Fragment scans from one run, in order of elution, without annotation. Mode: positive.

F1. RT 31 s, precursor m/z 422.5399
(130.999,37.3) (138.988,18.6) (149.014,90.2) (166.021,27.4) (167.011,27.4) (185.030,39.2) (212.915,31.4) (229.918,22.5) (236.938,30.4) (238.883,26.5) (250.911,22.5) (258.975,29.4) (264.938,24.5) (280.983,23.5) (295.984,30.4) (305.920,18.6) (327.951,28.4) (331.010,24.5) (332.221,20.6) (335.349,34.3) (361.873,25.5) (366.024,19.6) (374.989,36.3) (377.017,100.0) (377.826,18.6) (380.912,31.4) (386.853,21.6) (397.026,25.5)

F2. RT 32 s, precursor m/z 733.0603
(131.004,27.4) (149.012,16.3) (167.022,6.5) (270.908,6.5) (272.941,7.3) (321.953,7.0) (325.786,7.5) (349.965,6.5) (353.954,7.5) (377.015,35.9) (379.012,8.3) (385.371,15.3) (386.021,16.6) (435.979,8.3) (455.995,11.1) (475.991,6.5) (479.986,7.3) (480.789,7.0) (502.994,7.8) (540.013,23.4) (602.013,12.3) (622.032,100.0) (623.029,15.1) (641.507,10.1) (644.012,37.2) (645.018,17.3) (677.989,9.0) (698.011,7.0)

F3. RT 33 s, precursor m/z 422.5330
(100.991,30.9) (131.001,18.2) (149.013,100.0) (164.953,19.1) (167.025,22.7) (202.986,25.5) (223.048,29.1) (240.042,16.4) (241.944,27.3) (242.908,20.9) (244.926,30.0) (246.921,18.2) (269.953,37.3) (288.903,24.5) (303.089,20.9) (331.936,18.2) (332.938,20.9) (337.195,21.8) (338.007,25.5) (349.150,18.2) (359.223,37.3) (372.860,21.8) (375.222,17.3) (376.700,39.1) (377.011,73.6) (386.028,29.1) (396.943,25.5) (412.426,26.4)

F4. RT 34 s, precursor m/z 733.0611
(115.035,26.3) (131.000,64.6) (146.015,15.3) (149.010,61.2) (167.025,37.3) (212.913,15.8) (249.931,16.7) (254.924,10.0) (269.944,16.3) (276.045,12.4) (313.942,21.5) (329.967,14.4) (331.958,13.4) (376.693,15.8) (377.020,72.3) (413.993,12.9) (419.177,13.4) (423.037,11.0) (435.986,21.5) (477.994,18.2) (540.012,21.5) (559.019,19.6) (574.045,12.4) (611.673,20.6) (621.967,17.2) (622.027,100.0) (623.025,19.6) (644.020,62.2)

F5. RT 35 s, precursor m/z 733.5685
(116.067,10.0) (131.003,11.5) (144.959,7.0) (168.984,9.7) (193.957,7.6) (318.992,7.9) (372.363,8.8) (376.164,15.2) (376.403,15.5) (376.766,8.5) (377.016,38.3) (378.025,7.9) (382.011,8.8) (397.026,12.5) (477.971,7.9) (487.278,9.7) (501.990,10.9) (521.987,7.9) (540.017,14.6) (602.007,16.1) (603.040,9.7) (622.035,100.0) (623.034,19.8) (644.013,72.9) (644.994,12.8) (654.905,7.3) (677.981,9.7) (712.012,8.2)

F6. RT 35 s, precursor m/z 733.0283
(116.067,8.6) (149.010,38.3) (153.006,8.1) (185.957,9.5) (223.049,8.4) (229.016,6.6) (254.038,11.8) (291.940,8.1) (309.953,6.9) (310.991,10.9) (312.038,8.1) (354.274,6.9) (376.047,11.5) (377.014,74.1) (383.156,9.2) (397.031,6.9) (423.040,13.0) (471.930,8.4) (509.753,10.7) (540.019,16.7) (558.022,9.2) (602.012,10.4) (622.033,100.0) (623.015,18.2) (644.013,45.5) (664.933,8.9) (677.990,8.4) (688.029,7.2)

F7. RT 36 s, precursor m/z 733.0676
(131.002,11.7) (172.020,13.2) (316.953,11.3) (329.957,9.8) (352.945,10.9) (376.022,15.5) (377.018,43.0) (377.968,13.2) (385.322,13.2) (386.001,8.3) (386.054,17.0) (388.941,8.3) (411.992,8.7) (417.993,9.4) (439.982,9.1) (539.999,12.8) (541.995,8.3) (546.849,15.1) (582.014,16.6) (584.354,11.3) (602.019,9.8) (622.023,100.0) (622.092,9.8) (622.436,21.5) (641.512,9.4) (644.018,75.1) (645.013,9.4) (656.436,11.7)

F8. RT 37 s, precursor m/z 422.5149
(130.974,30.0) (130.997,35.0) (149.015,46.2) (167.023,68.8) (190.988,37.5) (246.835,35.0) (247.934,51.3) (268.930,42.5) (271.930,26.2) (289.950,30.0) (290.011,26.2) (295.112,31.2) (300.878,26.2) (321.829,40.0) (329.711,61.2) (331.916,31.2) (331.955,33.7) (333.942,53.8) (336.071,30.0) (339.001,37.5) (359.195,30.0) (373.846,27.5) (377.022,100.0) (379.990,31.2) (386.020,30.0) (394.229,23.8) (395.958,30.0) (411.973,23.8)

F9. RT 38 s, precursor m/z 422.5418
(130.999,28.0) (149.012,84.1) (165.033,17.4) (167.021,43.9) (191.964,15.9) (223.046,23.5) (224.045,20.5) (246.930,16.7) (248.970,31.8) (264.922,13.6) (268.915,21.2) (289.961,23.5) (307.860,18.9) (311.001,18.9) (316.940,27.3) (331.149,22.0) (344.405,26.5) (347.947,14.4) (355.962,19.7) (358.912,13.6) (368.860,16.7) (377.013,100.0) (378.207,16.7) (379.006,18.9) (381.822,18.2) (386.029,40.9) (387.985,23.5) (397.026,18.9)

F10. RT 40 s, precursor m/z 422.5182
(112.991,28.7) (123.118,20.7) (130.996,52.9) (149.011,51.7) (153.008,34.5) (167.022,100.0) (168.024,36.8) (183.176,23.0) (200.014,31.0) (206.986,20.7) (227.920,18.4) (228.912,20.7) (243.936,31.0) (244.926,27.6) (285.967,34.5) (292.934,24.1) (307.958,18.4) (332.001,31.0) (333.950,20.7) (364.964,27.6) (373.958,18.4) (376.316,19.5) (376.694,24.1) (377.017,71.2) (378.011,34.5) (380.652,32.2) (420.865,24.1)

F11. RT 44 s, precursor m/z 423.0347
(98.979,44.3) (130.998,100.0) (133.086,32.8) (149.010,50.8) (158.951,59.0) (185.032,49.2) (195.074,37.7) (263.927,39.4) (267.937,32.8) (275.828,31.2) (290.878,37.7) (291.112,37.7) (293.005,49.2) (307.994,39.4) (324.843,63.9) (328.740,36.1) (329.962,42.6) (330.819,34.4) (331.227,60.6) (332.828,42.6) (339.193,39.4) (364.831,37.7) (366.893,41.0) (375.964,54.1) (376.763,62.3) (377.007,45.9) (378.904,41.0) (409.760,50.8)

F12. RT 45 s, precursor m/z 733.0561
(100.990,8.0) (113.049,6.7) (131.002,17.7) (149.025,9.4) (167.024,8.0) (223.931,10.4) (232.931,8.0) (242.948,9.1) (310.941,9.1) (338.411,7.5) (377.019,21.7) (397.054,9.6) (420.866,7.5) (423.046,8.8) (459.933,9.4) (459.994,8.6) (509.735,7.0) (540.021,9.4) (542.006,8.6) (582.003,7.5) (595.218,7.0) (622.028,100.0) (623.028,15.8) (641.019,27.8) (641.486,7.0) (644.004,31.3) (649.985,7.0) (713.941,8.3)

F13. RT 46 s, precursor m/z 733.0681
(115.043,10.9) (131.001,24.8) (167.020,9.2) (203.989,6.6) (245.939,9.2) (246.109,9.5) (269.937,8.6) (279.972,6.6) (338.012,7.2) (349.826,10.1) (355.933,10.1) (376.457,8.1) (377.019,61.4) (378.027,7.2) (386.027,6.3) (402.999,8.1) (415.970,13.0) (538.009,6.9) (569.141,6.6) (582.011,7.2) (602.009,7.8) (622.032,100.0) (623.030,8.1) (624.034,12.4) (641.003,15.6) (644.012,57.4) (644.997,9.8) (645.039,7.5)

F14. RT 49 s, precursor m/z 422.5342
(122.999,18.0) (125.992,18.7) (131.003,100.0) (149.017,32.4) (167.022,89.9) (205.964,16.6) (207.951,15.1) (241.951,15.8) (245.931,17.3) (271.936,21.6) (276.887,15.8) (294.941,15.8) (303.884,17.3) (313.194,15.8) (316.845,37.4) (322.987,13.7) (332.936,25.2) (349.257,15.1) (349.974,14.4) (351.113,20.1) (351.979,14.4) (360.012,19.4) (376.116,17.3) (377.021,94.2) (378.196,24.5) (380.824,36.7) (393.977,18.7) (396.971,15.8)

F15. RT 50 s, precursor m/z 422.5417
(100.992,27.9) (116.983,31.4) (123.965,22.1) (131.004,27.9) (148.988,23.3) (149.009,100.0) (167.030,65.1) (173.995,33.7) (176.954,26.7) (186.035,36.0) (187.944,23.3) (194.968,25.6) (245.941,37.2) (248.915,26.7) (275.140,31.4) (288.929,25.6) (293.124,20.9) (300.867,40.7) (308.933,37.2) (312.910,26.7) (322.803,19.8) (325.138,20.9) (326.982,23.3) (359.896,30.2) (376.983,53.5) (377.011,61.6) (394.235,29.1) (398.028,23.3)

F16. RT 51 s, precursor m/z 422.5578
(130.998,25.8) (149.012,29.0) (167.024,31.0) (189.814,12.9) (245.934,13.5) (247.932,12.3) (249.990,22.6) (267.937,19.4) (273.220,25.2) (281.904,18.1) (287.944,14.8) (289.945,14.2) (291.992,16.1) (296.133,12.3) (309.953,14.8) (311.016,18.1) (311.367,12.9) (327.959,14.8) (335.195,17.4) (351.156,15.5) (351.895,13.5) (375.941,17.4) (376.730,20.6) (377.020,100.0) (378.019,17.4) (380.961,12.3) (391.973,20.6) (397.034,17.4)

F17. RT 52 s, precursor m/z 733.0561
(115.039,8.4) (125.996,7.8) (131.000,36.1) (148.989,12.2) (149.011,24.6) (167.018,7.8) (267.944,11.2) (294.911,7.5) (332.946,8.1) (350.001,7.8) (376.011,11.8) (376.665,8.7) (377.018,40.8) (386.024,18.4) (428.462,12.2) (468.870,8.4) (487.819,9.3) (494.006,10.9) (496.398,10.6) (602.018,22.4) (622.029,100.0) (623.027,27.7) (640.997,20.9) (641.509,9.0) (644.022,32.4) (650.514,10.3) (659.954,8.1) (728.638,7.8)

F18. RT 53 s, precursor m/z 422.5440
(131.002,74.7) (149.012,100.0) (151.002,47.0) (167.024,69.9) (202.035,27.7) (202.949,30.1) (207.952,36.1) (208.919,25.3) (235.009,33.7) (239.144,34.9) (245.938,62.6) (255.122,26.5) (257.082,27.7) (274.883,28.9) (290.007,26.5) (310.014,27.7) (337.798,24.1) (352.945,33.7) (367.378,41.0) (373.959,34.9) (375.237,28.9) (376.734,34.9) (376.982,28.9) (377.014,80.7) (386.019,34.9) (397.018,36.1) (411.989,26.5) (417.961,32.5)

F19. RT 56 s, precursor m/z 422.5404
(124.000,19.5) (131.003,34.5) (167.016,10.0) (227.194,11.0) (267.948,14.0) (289.944,11.0) (291.994,12.0) (310.008,20.5) (313.203,9.0) (323.138,9.0) (326.884,14.0) (326.910,17.0) (328.183,15.5) (328.871,15.0) (329.950,24.5) (331.900,13.0) (331.951,9.5) (356.861,12.0) (358.203,9.0) (366.957,13.5) (375.137,13.5) (376.214,9.5) (376.676,12.5) (376.763,12.5) (377.020,100.0) (386.012,21.0) (397.022,11.0) (415.976,17.5)

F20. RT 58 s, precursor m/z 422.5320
(120.979,13.3) (131.000,34.4) (149.015,32.0) (164.899,14.1) (167.017,53.1) (169.022,19.5) (171.016,15.6) (203.091,17.2) (242.982,20.3) (243.934,23.4) (252.925,17.2) (267.895,20.3) (275.174,32.0) (275.887,18.8) (307.962,19.5) (309.950,14.8) (355.952,14.8) (356.230,21.9) (376.978,20.3) (377.014,100.0) (377.234,20.3) (378.012,19.5) (385.995,21.9) (392.999,20.3) (393.973,14.1) (397.029,22.7) (413.986,15.6) (415.956,16.4)

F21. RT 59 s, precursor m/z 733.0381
(101.997,15.3) (131.004,13.8) (149.016,51.3) (247.903,10.9) (247.931,10.2) (367.015,12.4) (376.733,10.9) (376.903,12.7) (377.020,73.8) (377.094,10.5) (385.305,8.7) (386.021,21.1) (415.034,13.8) (415.970,13.5) (419.759,9.1) (424.777,16.4) (455.977,13.1) (466.832,10.9) (506.894,10.2) (521.992,11.6) (539.981,10.2) (540.014,16.4) (601.973,18.5) (602.016,40.4) (622.029,100.0) (623.029,26.5) (641.004,27.3) (644.008,33.4)

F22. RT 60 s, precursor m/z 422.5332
(131.000,78.6) (149.010,100.0) (152.116,29.0) (167.023,45.0) (186.962,18.3) (223.048,25.2) (244.926,25.2) (246.910,21.4) (247.925,16.8) (259.044,18.3) (269.213,19.1) (269.944,16.8) (274.932,17.6) (287.862,16.0) (289.945,20.6) (290.909,29.0) (312.947,16.0) (318.924,21.4) (328.192,16.8) (332.093,17.6) (373.963,31.3) (376.437,21.4) (376.750,16.8) (377.020,48.1) (380.878,15.3) (393.976,16.8) (395.973,19.8) (401.460,26.0)

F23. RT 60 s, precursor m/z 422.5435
(131.002,23.9) (149.012,25.9) (156.882,11.8) (158.976,7.1) (185.007,11.4) (188.960,11.4) (189.030,8.2) (192.951,9.8) (202.123,12.5) (212.914,11.4) (223.024,10.2) (223.045,10.6) (247.933,11.8) (291.943,12.2) (334.895,17.3) (335.166,11.4) (336.937,7.1) (354.941,10.6) (368.940,10.2) (376.335,10.6) (376.444,6.7) (377.018,100.0) (379.009,7.8) (386.024,16.5) (397.026,30.2) (406.919,7.8) (415.969,8.2)

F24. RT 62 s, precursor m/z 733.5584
(131.003,45.1) (149.011,48.5) (167.021,12.4) (168.943,10.7) (188.960,12.4) (227.930,10.3) (377.019,46.4) (380.746,10.3) (386.022,33.9) (396.950,16.3) (397.025,10.3) (423.058,24.0) (428.911,11.2) (459.980,9.9) (478.996,9.9) (518.920,14.2) (540.009,44.6) (543.768,10.7) (602.024,27.5) (620.221,10.3) (622.026,100.0) (623.045,21.0) (638.897,12.9) (640.999,28.3) (644.011,95.7) (644.787,12.9) (646.257,10.3) (650.017,11.2)

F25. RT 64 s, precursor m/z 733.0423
(98.973,7.0) (115.036,11.2) (131.000,34.8) (149.013,11.0) (248.984,8.8) (267.949,7.0) (274.908,10.4) (376.739,10.2) (376.981,8.6) (377.020,24.3) (386.044,12.0) (390.948,9.1) (397.034,8.0) (413.981,9.4) (455.983,7.2) (497.772,6.4) (540.004,23.5) (542.000,7.8) (560.009,6.4) (562.016,8.8) (602.022,8.3) (603.019,12.0) (610.751,7.5) (622.029,100.0) (623.031,19.5) (641.006,12.0) (644.013,32.9) (644.999,9.1)

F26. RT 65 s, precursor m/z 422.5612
(98.974,23.2) (131.001,51.5) (141.001,20.3) (149.012,100.0) (167.025,97.8) (189.013,18.1) (226.980,18.8) (227.921,11.6) (230.855,19.6) (247.933,15.2) (249.894,18.1) (254.928,15.2) (272.916,15.9) (274.929,14.5) (292.948,15.9) (309.017,12.3) (311.951,14.5) (328.953,16.7) (331.943,14.5) (339.211,16.7) (351.953,13.0) (376.407,34.1) (377.015,29.0) (386.016,44.2) (393.968,15.9) (397.961,13.8) (406.112,23.2) (416.146,13.8)

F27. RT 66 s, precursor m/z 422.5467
(112.995,26.2) (116.986,36.9) (149.016,52.4) (167.024,95.2) (171.017,32.2) (176.020,29.8) (196.975,28.6) (206.945,32.2) (228.943,27.4) (240.931,31.0) (241.054,23.8) (246.990,34.5) (247.931,31.0) (265.936,22.6) (273.986,27.4) (290.920,21.4) (298.980,34.5) (307.126,26.2) (325.768,32.2) (330.883,25.0) (351.957,26.2) (365.178,25.0) (376.706,34.5) (377.017,100.0) (383.203,44.0) (386.028,39.3) (402.974,22.6) (416.971,28.6)

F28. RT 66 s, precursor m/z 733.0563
(130.999,19.9) (149.012,33.0) (167.022,8.0) (169.023,13.9) (186.961,8.8) (245.932,9.1) (246.920,7.4) (307.991,10.5) (334.926,7.7) (337.210,6.8) (374.977,8.0) (377.019,37.2) (378.177,10.5) (379.007,7.1) (386.019,7.7) (394.984,8.5) (397.017,10.8) (482.326,9.1) (521.998,13.9) (540.008,9.1) (558.016,7.4) (602.019,38.1) (612.465,6.8) (622.023,100.0) (623.026,24.7) (640.990,13.1) (644.014,32.7) (661.521,7.7)

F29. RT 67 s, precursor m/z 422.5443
(112.993,14.5) (130.999,17.7) (132.004,22.6) (149.016,66.9) (149.041,15.3) (167.023,22.6) (185.039,21.8) (186.995,13.7) (223.062,22.6) (245.940,39.5) (246.921,23.4) (254.923,22.6) (310.936,15.3) (310.994,16.9) (313.201,21.8) (316.938,28.2) (318.921,32.3) (331.041,18.5) (332.935,20.2) (336.964,17.7) (337.195,14.5) (356.172,14.5) (357.214,19.4) (371.043,21.8) (371.968,21.0) (372.941,17.7) (377.019,100.0) (397.043,40.3)

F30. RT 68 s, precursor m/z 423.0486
(86.972,65.5) (98.976,67.3) (130.999,41.8) (149.011,100.0) (229.925,45.5) (241.947,50.9) (248.918,40.0) (249.972,65.5) (252.931,47.3) (257.148,63.6) (317.967,45.5) (330.972,34.5) (333.939,32.7) (352.919,32.7) (353.998,50.9) (377.026,58.2) (386.023,38.2) (393.968,78.2) (413.981,38.2)

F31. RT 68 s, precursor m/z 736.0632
(131.004,7.7) (149.011,18.5) (167.023,12.8) (224.077,6.8) (288.942,9.6) (342.129,7.7) (367.103,6.4) (376.274,12.1) (377.015,37.6) (378.014,7.3) (378.459,9.3) (380.684,6.6) (386.023,18.9) (397.030,6.8) (477.993,7.1) (521.998,6.8) (540.009,6.6) (541.992,7.5) (603.029,8.4) (621.903,6.8) (622.034,100.0) (623.033,16.2) (624.032,10.7) (641.011,8.4) (644.014,55.4) (645.014,13.2) (650.015,8.0) (687.405,7.3)

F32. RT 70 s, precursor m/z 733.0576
(131.002,25.1) (149.011,29.5) (167.018,11.1) (223.055,9.4) (245.940,6.7) (252.196,9.6) (316.938,6.1) (341.814,6.7) (351.963,11.4) (356.934,7.3) (376.443,8.8) (377.022,39.8) (377.783,10.8) (386.024,19.3) (413.979,13.2) (455.986,6.4) (461.833,6.4) (475.988,7.3) (479.982,6.4) (522.034,10.8) (540.007,19.6) (558.010,6.7) (602.031,21.1) (621.902,9.1) (622.029,100.0) (623.016,13.7) (644.003,49.4) (715.580,7.9)

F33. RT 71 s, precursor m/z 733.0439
(131.000,5.8) (149.010,11.5) (167.025,14.7) (169.030,5.8) (331.951,5.8) (348.945,5.9) (352.953,5.2) (368.186,5.9) (376.756,13.0) (377.018,29.3) (382.462,6.9) (386.017,18.7) (393.975,6.9) (397.960,7.6) (401.877,5.4) (423.516,5.2) (504.735,5.9) (505.933,6.5) (517.818,5.4) (539.999,16.1) (542.007,6.5) (602.025,17.6) (622.027,100.0) (644.013,56.8) (645.022,5.6) (649.998,10.8) (657.998,5.9) (694.889,5.8)

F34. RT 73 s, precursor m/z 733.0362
(121.010,7.9) (149.011,27.7) (151.009,11.3) (167.022,9.6) (171.957,9.6) (285.958,7.9) (287.813,8.6) (338.722,12.7) (361.930,12.0) (376.453,9.2) (377.017,59.9) (380.052,10.6) (395.976,9.9) (452.935,7.9) (460.845,11.0) (493.275,11.6) (498.901,12.0) (541.017,10.3) (562.012,12.0) (562.710,12.0) (602.028,19.5) (603.016,8.9) (622.027,83.2) (641.009,25.3) (644.016,100.0) (645.016,10.3) (647.691,7.9) (650.016,20.2)

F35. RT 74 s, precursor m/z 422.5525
(119.004,18.6) (131.004,26.3) (149.013,32.1) (167.016,17.3) (173.028,10.3) (250.861,12.2) (272.934,19.9) (316.936,14.7) (337.169,11.5) (351.972,10.9) (368.831,14.7) (369.918,16.7) (370.934,21.8) (377.019,100.0) (380.213,11.5) (386.019,19.9)

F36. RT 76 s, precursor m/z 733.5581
(115.037,10.1) (125.987,6.8) (130.999,5.9) (149.010,16.7) (167.024,5.4) (169.025,5.2) (287.952,4.1) (306.942,5.7) (311.954,6.1) (370.953,4.4) (372.015,6.4) (377.017,13.2) (380.439,4.1) (382.794,4.4) (386.025,8.1) (403.936,4.4) (455.991,7.1) (499.726,5.2) (540.011,6.2) (559.010,6.1) (584.026,4.2) (594.099,4.2) (602.012,10.8) (621.882,4.6) (621.973,10.0) (622.031,100.0) (623.030,11.3) (644.009,38.2)

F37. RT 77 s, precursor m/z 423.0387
(90.973,22.9) (131.002,51.8) (149.013,21.7) (150.011,22.9) (166.013,20.5) (166.952,24.1) (186.964,20.5) (246.968,37.4) (274.926,19.3) (288.889,44.6) (292.924,24.1) (313.199,19.3) (317.922,28.9) (330.321,24.1) (331.183,37.4) (333.176,44.6) (333.824,24.1) (351.338,33.7) (351.957,20.5) (352.929,30.1) (363.160,27.7) (372.312,34.9) (376.869,31.3) (377.021,100.0) (386.020,55.4) (395.965,27.7) (399.939,30.1) (413.983,20.5)

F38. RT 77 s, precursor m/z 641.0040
(235.969,73.2) (258.909,42.8) (267.041,60.7) (312.954,41.1) (379.893,35.7) (426.849,41.1) (444.687,57.1) (447.816,33.9) (461.945,41.1) (499.141,64.3) (519.920,55.4) (566.835,30.3) (568.991,32.2) (582.022,48.2) (602.021,69.6) (641.000,100.0)

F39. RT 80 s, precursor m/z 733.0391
(115.036,17.0) (130.997,10.8) (134.995,11.1) (149.012,37.2) (167.025,30.6) (266.937,13.5) (333.947,16.3) (375.962,10.1) (376.022,16.7) (377.014,45.1) (377.097,18.1) (386.005,13.9) (391.908,10.4) (397.031,12.8) (413.968,9.4) (421.041,9.7) (423.041,12.8) (424.044,8.7) (477.945,8.7) (493.052,8.7) (540.013,14.9) (602.031,21.2) (622.022,100.0) (623.023,24.3) (644.000,19.1) (644.030,20.1) (649.517,11.8) (697.983,11.5)

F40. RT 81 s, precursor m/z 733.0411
(131.001,51.8) (149.014,24.1) (266.886,12.1) (329.968,14.1) (344.065,7.4) (377.018,66.2) (397.043,11.8) (423.047,12.1) (447.258,10.6) (467.860,8.5) (482.833,11.8) (540.029,12.4) (542.005,7.9) (572.784,8.8) (582.991,10.0) (602.022,23.2) (619.604,7.6) (620.791,10.9) (622.027,100.0) (623.001,7.9) (623.040,10.3) (624.043,12.4) (636.841,8.5) (641.001,18.2) (641.800,7.9) (644.018,35.0) (697.982,8.2) (723.994,7.9)

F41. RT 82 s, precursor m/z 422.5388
(119.001,26.8) (131.001,100.0) (149.010,47.1) (167.023,39.0) (167.944,18.7) (170.194,17.1) (183.911,17.1) (241.946,28.5) (242.064,15.4) (246.928,17.1) (247.884,14.6) (249.905,17.1) (270.919,24.4) (296.936,14.6) (310.010,25.2) (331.199,15.4) (351.960,13.8) (357.897,20.3) (365.965,27.6) (373.189,24.4) (377.015,46.3) (380.310,13.8) (393.962,14.6) (416.974,23.6)

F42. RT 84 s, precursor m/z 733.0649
(113.102,7.9) (115.039,10.1) (131.000,15.8) (149.014,28.2) (151.004,8.2) (167.016,12.3) (207.050,7.9) (223.036,8.5) (274.933,8.5) (289.942,11.7) (320.995,8.5) (331.957,8.2) (377.011,29.7) (378.027,8.2) (382.028,11.1) (418.293,11.1) (501.987,11.7) (517.232,9.2) (531.014,10.1) (540.019,16.5) (569.225,8.9) (582.016,14.6) (621.368,8.9) (622.034,100.0) (623.022,18.7) (636.794,13.9) (640.995,11.1) (644.009,50.9)

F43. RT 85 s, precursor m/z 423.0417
(116.987,18.0) (131.002,28.7) (146.974,27.9) (149.010,65.6) (167.023,50.0) (169.968,23.8) (188.980,18.0) (213.026,26.2) (218.864,21.3) (222.990,24.6) (232.929,17.2) (237.009,22.1) (243.942,18.0) (267.944,27.9) (274.924,16.4) (292.934,18.8) (329.136,15.6) (338.866,20.5) (340.959,21.3) (353.154,27.9) (375.099,18.0) (375.793,16.4) (377.021,100.0) (377.074,25.4) (393.986,17.2) (402.857,18.0) (413.988,21.3) (415.970,31.2)

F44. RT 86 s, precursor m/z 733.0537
(131.003,16.6) (149.016,6.7) (167.020,6.9) (240.897,6.2) (313.964,10.4) (368.764,9.2) (376.732,7.6) (377.017,24.7) (377.118,7.6) (379.783,6.7) (385.725,6.5) (393.976,6.5) (396.995,6.7) (397.052,8.1) (423.053,14.1) (435.991,8.8) (456.007,7.4) (530.396,6.9) (540.009,13.1) (541.993,6.5) (559.026,6.5) (562.009,9.9) (622.029,100.0) (623.049,9.7) (644.004,78.3) (645.012,11.7) (650.043,6.5) (677.889,9.2)

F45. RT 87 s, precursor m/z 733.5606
(115.036,16.7) (131.002,23.9) (149.011,23.2) (151.007,6.7) (167.024,6.1) (218.925,6.3) (297.996,5.0) (311.945,10.4) (345.928,4.8) (367.018,5.2) (373.937,7.2) (377.019,21.7) (386.029,5.9) (392.951,4.8) (422.212,6.1) (521.557,8.9) (540.017,6.3) (582.026,7.8) (602.018,8.2) (621.917,5.0) (622.032,100.0) (622.896,6.1) (623.035,8.9) (641.013,6.5) (641.520,6.3) (644.009,38.2) (644.896,5.6) (680.007,6.9)

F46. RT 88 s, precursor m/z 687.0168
(131.004,20.5) (167.020,24.7) (186.961,21.9) (212.912,16.4) (272.932,18.5) (300.966,17.8) (303.107,22.6) (306.977,18.5) (332.245,19.2) (344.986,17.1) (368.887,16.4) (377.018,22.6) (391.975,19.2) (411.977,15.8) (474.780,16.4) (476.000,16.4) (509.953,16.4) (512.845,15.1) (556.487,24.0) (563.859,21.9) (564.652,21.9) (582.012,15.1) (602.011,40.4) (622.029,100.0) (623.786,17.8) (623.999,21.9) (627.670,32.2) (640.997,19.9)

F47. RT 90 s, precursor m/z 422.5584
(120.980,31.0) (131.002,100.0) (136.952,28.7) (149.009,28.7) (167.028,100.0) (182.972,31.0) (186.960,32.2) (242.043,27.6) (243.942,26.4) (265.228,27.6) (267.949,23.0) (280.003,21.8) (285.009,25.3) (289.993,24.1) (327.963,39.1) (331.187,37.9) (331.220,24.1) (337.990,31.0) (347.902,23.0) (351.961,59.8) (353.159,29.9) (362.985,25.3) (371.960,34.5) (372.930,33.3) (377.020,60.9) (384.188,27.6) (386.028,31.0) (394.965,31.0)

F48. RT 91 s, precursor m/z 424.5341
(90.061,12.0) (112.990,29.8) (131.001,31.9) (149.014,56.5) (167.020,29.8) (195.013,19.9) (225.048,15.2) (227.200,12.6) (240.156,11.5) (244.932,12.0) (247.929,12.6) (267.924,14.1) (270.945,17.8) (271.939,11.5) (285.942,26.7) (289.935,12.6) (326.031,14.1) (331.216,20.9) (335.090,13.1) (342.887,26.2) (342.987,19.4) (351.957,15.2) (364.917,20.4) (377.019,100.0) (386.027,14.7) (388.029,14.7) (397.028,18.8) (407.826,16.7)

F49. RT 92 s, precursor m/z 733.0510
(131.002,27.3) (149.010,56.4) (150.017,7.9) (167.020,17.0) (225.164,14.0) (228.970,6.4) (272.922,6.7) (333.962,6.9) (347.002,8.1) (375.012,6.4) (376.671,7.1) (376.799,10.8) (377.017,46.6) (396.742,6.9) (490.078,8.1) (539.998,6.7) (554.453,7.1) (562.041,8.6) (569.345,12.1) (602.026,17.2) (617.957,9.1) (622.026,100.0) (623.044,7.6) (641.014,9.6) (644.004,60.6) (645.005,12.6) (678.000,6.9) (727.994,6.7)

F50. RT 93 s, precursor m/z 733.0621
(113.107,8.5) (115.032,6.9) (131.000,17.2) (149.008,15.9) (226.921,6.2) (272.931,6.2) (272.994,7.2) (298.996,6.2) (306.947,6.9) (318.928,9.0) (377.019,27.8) (377.276,8.0) (415.971,12.1) (453.988,7.7) (457.983,9.5) (475.992,7.7) (501.992,9.0) (558.019,6.7) (564.822,8.2) (583.027,10.0) (585.710,5.9) (602.026,12.6) (622.028,100.0) (623.035,19.0) (640.998,8.2) (644.004,51.9) (653.150,6.2) (675.984,5.9)

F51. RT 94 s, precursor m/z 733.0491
(131.002,15.2) (149.010,5.7) (167.029,5.3) (245.935,10.1) (254.931,6.5) (269.930,10.1) (326.858,5.9) (331.956,5.7) (376.778,7.2) (377.021,26.2) (378.032,5.3) (386.016,18.6) (417.986,8.2) (475.992,7.0) (477.995,5.5) (508.797,9.5) (540.008,16.9) (558.006,6.8) (565.355,6.3) (602.014,15.4) (608.742,8.4) (619.968,8.2) (622.028,100.0) (622.960,5.9) (623.025,13.5) (644.011,43.9) (645.006,15.2) (659.107,5.9)

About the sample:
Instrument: maXis
Study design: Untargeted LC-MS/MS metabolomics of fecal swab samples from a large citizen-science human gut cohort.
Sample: run type: blank
Data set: AmericanGut3K dataset
